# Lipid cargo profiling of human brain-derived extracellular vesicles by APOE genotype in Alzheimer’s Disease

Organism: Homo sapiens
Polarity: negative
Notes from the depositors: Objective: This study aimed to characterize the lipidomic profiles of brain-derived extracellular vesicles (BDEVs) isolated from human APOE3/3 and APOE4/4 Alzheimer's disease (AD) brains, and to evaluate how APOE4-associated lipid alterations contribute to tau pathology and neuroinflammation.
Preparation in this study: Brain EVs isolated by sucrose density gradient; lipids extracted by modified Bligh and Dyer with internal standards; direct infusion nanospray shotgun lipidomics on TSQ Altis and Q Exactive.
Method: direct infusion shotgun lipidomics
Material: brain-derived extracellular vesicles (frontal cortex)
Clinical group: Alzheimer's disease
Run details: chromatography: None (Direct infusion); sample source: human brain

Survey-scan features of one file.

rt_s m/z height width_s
223 587.501 1.6e5 5
223 777.566 1.5e5 2
228 742.941 2.7e5 5
228 970.942 2.7e5 7
228 806.548 2.3e5 7
228 758.535 2.3e5 9
228 876.626 2.2e5 5
228 775.936 2.1e5 5
228 862.637 2.1e5 8
228 675.942 1.8e5 5
228 921.655 1.7e5 8
228 992.926 1.6e5 5
228 626.952 1.6e5 4
228 925.927 1.5e5 3
230 788.546 1.2e7 5
230 885.551 5.1e6 5
230 834.530 5.0e6 5
230 888.625 4.2e6 5
230 786.531 2.3e6 5
230 906.636 1.3e6 5
230 902.641 1.3e6 5
230 904.620 1.3e6 5
230 701.514 1.2e6 5
230 838.561 1.2e6 5
230 916.656 1.0e6 5
230 816.578 7.9e5 5
230 814.562 6.9e5 5
230 810.530 6.7e5 5
230 812.547 6.0e5 5
230 857.520 5.8e5 5
230 848.545 5.5e5 5
230 863.567 5.3e5 7
230 747.519 5.2e5 7
230 760.514 5.1e5 5
230 892.620 5.0e5 7
230 586.498 4.9e5 7
230 891.645 4.8e5 7
230 932.651 4.6e5 5
230 683.595 4.5e5 7
230 747.499 4.5e5 9
230 784.551 4.3e5 5
230 883.536 4.1e5 5
230 773.535 4.1e5 5
230 699.498 3.6e5 5
230 918.636 3.6e5 5
230 824.546 3.4e5 5
230 673.482 3.4e5 5
230 920.652 3.2e5 7
230 909.551 3.2e5 7
230 808.550 3.0e5 5
230 861.551 2.7e5 5
230 866.593 2.6e5 5
230 846.550 2.5e5 5
230 726.503 2.5e5 8
230 878.605 2.4e5 5
230 832.551 2.4e5 7
230 713.495 2.1e5 4
230 931.520 2.1e5 4
230 640.348 2.0e5 4
230 738.504 1.9e5 4
230 712.487 1.9e5 4
230 938.835 1.8e5 7
230 656.576 1.8e5 5
230 852.577 1.7e5 7
230 791.557 1.7e5 3
230 724.487 1.7e5 4
230 759.519 1.7e5 5
230 887.612 1.6e5 7
230 728.012 1.6e5 5
230 751.529 1.6e5 4
230 586.316 1.6e5 5
230 842.593 1.5e5 5
230 802.521 1.5e5 7
230 801.549 1.5e5 5
230 877.629 1.5e5 4
230 914.641 1.5e5 5
230 693.472 1.4e5 7
239 875.931 4.1e5 2
239 675.942 3.4e5 2
239 809.939 2.3e5 2
239 617.948 1.6e5 3
